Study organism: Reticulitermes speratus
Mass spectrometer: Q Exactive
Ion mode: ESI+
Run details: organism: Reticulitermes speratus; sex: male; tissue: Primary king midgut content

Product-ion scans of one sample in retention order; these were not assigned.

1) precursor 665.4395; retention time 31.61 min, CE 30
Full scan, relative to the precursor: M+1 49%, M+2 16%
strong (>30%): 76.9329 98.9645 148.9739 195.2399 243.8662 338.2797 366.6805

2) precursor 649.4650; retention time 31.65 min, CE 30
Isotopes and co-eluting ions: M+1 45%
strong (>30%): 57.0706 649.4637
medium (5-30%): 70.9416 105.9837 200.2003 434.3999

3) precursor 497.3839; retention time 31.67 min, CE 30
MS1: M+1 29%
strong (>30%): 57.0708
medium (5-30%): 204.8244 218.1519 486.9494

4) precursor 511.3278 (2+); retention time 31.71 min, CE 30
strong (>30%): 89.0604 91.5938 133.0862 177.1129
medium (5-30%): 80.0140 80.0555 87.0447 91.5890 102.0683 142.8463 149.1179 344.1514 602.1443 781.5089 928.7074

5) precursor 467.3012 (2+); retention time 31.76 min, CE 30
strong (>30%): 89.0605 133.0863 177.1128
medium (5-30%): 73.0291 80.0555 87.0449 91.5924 102.0683 149.1176 155.0995 221.1391 283.1751
weak (<5%): 66.6012 73.0660 76.3508 84.5269 87.0811 90.0636 99.7059 106.0458 107.0707 124.0810 125.7080 131.0708 134.0897 164.1044 236.2446 247.9775 265.1630 278.7764 517.8413 669.0506

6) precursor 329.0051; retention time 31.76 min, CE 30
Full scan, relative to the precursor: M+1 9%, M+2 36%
strong (>30%): 98.9848
medium (5-30%): 159.0419 174.9932 176.9899 184.9697
weak (<5%): 227.0177

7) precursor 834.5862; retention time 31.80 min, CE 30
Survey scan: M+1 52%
strong (>30%): 184.0737
medium (5-30%): 86.0971
weak (<5%): 125.0003 185.0777 222.0898 771.5911 780.9909

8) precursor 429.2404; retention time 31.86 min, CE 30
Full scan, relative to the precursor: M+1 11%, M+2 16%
strong (>30%): 67.0884 90.9771 200.1118 327.0797 357.9852
medium (5-30%): 53.9593

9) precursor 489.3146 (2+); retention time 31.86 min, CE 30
strong (>30%): 89.0605 133.0864
medium (5-30%): 73.0292 80.0546 87.0447 91.5925 102.0681 107.0713 124.0804 149.1180 155.0993 177.1124 183.2782 218.1676 221.1394 299.6820 327.2520 435.8138 645.2654 912.1860 955.9222
weak (<5%): 69.4846 77.9729 250.2925 292.3192 302.3680 310.7959 381.4966 424.5133

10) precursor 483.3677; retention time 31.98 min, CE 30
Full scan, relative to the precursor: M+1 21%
strong (>30%): 57.0707 89.0602 95.0861 195.9183

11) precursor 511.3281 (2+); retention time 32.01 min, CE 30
strong (>30%): 89.0605 133.0862
medium (5-30%): 73.1746 80.0554 87.0451 87.1607 91.5907 91.5965 102.0679 107.0707 149.1180 164.4780 177.1122 257.9759 264.8038 273.7473 877.2003 941.0428

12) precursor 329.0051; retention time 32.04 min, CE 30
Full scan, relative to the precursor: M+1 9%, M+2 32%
strong (>30%): 98.9848
medium (5-30%): 159.0419 174.9928 176.9894 184.9694 227.0167

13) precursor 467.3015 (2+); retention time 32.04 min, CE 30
strong (>30%): 89.0606 133.0863 177.1122
medium (5-30%): 73.0291 80.0554 87.0449 91.5905 91.5963 102.0683 107.0711 124.0813 149.1175 155.0992 155.6004 199.1254 221.1389
weak (<5%): 65.9474 73.0654 80.2557 93.4496 131.0697 134.0906 147.3375

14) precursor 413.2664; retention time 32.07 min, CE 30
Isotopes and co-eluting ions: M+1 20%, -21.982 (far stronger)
strong (>30%): 251.0039 269.0151 311.0616 413.2663
medium (5-30%): 132.9660 166.8442 166.9499

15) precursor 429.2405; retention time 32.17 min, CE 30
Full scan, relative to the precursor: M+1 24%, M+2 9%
strong (>30%): 151.9147 324.2041 327.0778 398.8633

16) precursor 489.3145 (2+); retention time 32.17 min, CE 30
strong (>30%): 89.0607 133.0863 177.1123
medium (5-30%): 73.0293 73.0655 80.0552 87.0446 91.5935 102.0682 124.0817 149.1178 155.0995 221.1394 225.8868 262.6258 283.1747 327.2526 328.2588 340.9866 400.8410
weak (<5%): 140.5565 141.8138

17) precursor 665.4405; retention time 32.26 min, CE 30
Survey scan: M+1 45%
strong (>30%): 50.0010 62.9201 128.0775 181.8241 398.4551 471.2239 505.8761

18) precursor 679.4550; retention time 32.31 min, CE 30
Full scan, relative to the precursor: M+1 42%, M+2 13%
strong (>30%): 139.0731 151.0730 277.1387
medium (5-30%): 62.9890 81.8665 104.0979 109.9718 112.1301 127.0733 131.9611 252.3036 274.8453 345.1379 483.2752

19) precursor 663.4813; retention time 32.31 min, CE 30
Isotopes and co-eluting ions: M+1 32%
strong (>30%): 57.0707 663.4832
medium (5-30%): 63.8946 90.9924 160.0566 597.2563 639.7111

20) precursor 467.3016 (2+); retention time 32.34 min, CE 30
strong (>30%): 89.0606 133.0865
medium (5-30%): 73.0291 80.0552 87.0450 91.5925 102.0682 107.0708 124.0812 134.0896 146.0937 149.1180 177.1126 221.1384
weak (<5%): 69.0701 73.0657 82.0868 131.0705 155.1002 186.7334 287.4298 312.0967 332.8779 359.2448 570.1211 891.9674

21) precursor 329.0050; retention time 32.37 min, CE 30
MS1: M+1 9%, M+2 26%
strong (>30%): 98.9848
medium (5-30%): 159.0420 174.9930 184.9700
weak (<5%): 176.9896 227.0168

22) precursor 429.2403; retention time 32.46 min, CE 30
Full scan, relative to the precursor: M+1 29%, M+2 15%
strong (>30%): 71.9091 166.8809 166.9518 327.0795 360.0903 368.3886

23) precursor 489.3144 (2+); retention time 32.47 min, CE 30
strong (>30%): 89.0605 133.0863
medium (5-30%): 72.9739 73.0293 80.0554 87.0446 91.5932 102.0686 107.0711 122.9245 124.0811 131.0705 149.1181 155.0997 177.1117 215.9207 327.2526 360.9489 590.0466
weak (<5%): 72.6871 97.2907 167.0357 177.0987 356.3628

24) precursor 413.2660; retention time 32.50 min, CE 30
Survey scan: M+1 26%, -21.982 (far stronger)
strong (>30%): 131.9715 240.0426 251.0033 269.0142 311.0611 413.2685
medium (5-30%): 197.0307 280.7048

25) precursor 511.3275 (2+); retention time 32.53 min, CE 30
strong (>30%): 89.0605 133.0862
medium (5-30%): 73.0289 75.4052 87.0447 91.5896 91.5955 97.3405 102.0685 149.1171 164.7109 177.1125 208.2074 213.0499 417.3243

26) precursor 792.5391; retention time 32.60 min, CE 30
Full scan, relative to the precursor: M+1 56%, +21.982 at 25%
strong (>30%): 67.0549 238.1113 271.8328 308.2499 353.9193 514.8499

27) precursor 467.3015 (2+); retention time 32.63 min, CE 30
strong (>30%): 89.0606 133.0864
medium (5-30%): 73.0289 80.0551 87.0449 91.5937 102.0681 107.0713 149.1177 155.1003 177.1125 199.1259 221.1387
weak (<5%): 69.0707 131.0704 134.0893 192.5510 442.0062 729.4191

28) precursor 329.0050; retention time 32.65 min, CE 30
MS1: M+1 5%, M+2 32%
strong (>30%): 98.9848
medium (5-30%): 159.0421 174.9923 176.9894 184.9697
weak (<5%): 227.0162

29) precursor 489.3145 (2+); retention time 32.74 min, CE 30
strong (>30%): 89.0605 133.0863
medium (5-30%): 73.0290 80.0553 87.0448 91.5944 102.0683 124.0809 131.0708 149.1176 155.0992 177.1127 221.1402 327.2524 767.9000
weak (<5%): 72.0851 91.5893 99.1482 100.6857 150.4476 154.1068 162.7767 199.1248 269.9840 326.2361 624.1140 895.4575

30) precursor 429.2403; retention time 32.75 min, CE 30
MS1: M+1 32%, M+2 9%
strong (>30%): 91.5902 91.5963
medium (5-30%): 66.7008 69.7015 104.1819 118.3363 118.6009 134.9517 152.5756 153.2752 155.1345 179.6973 179.7499 191.5692 191.6774 243.1102 380.5175
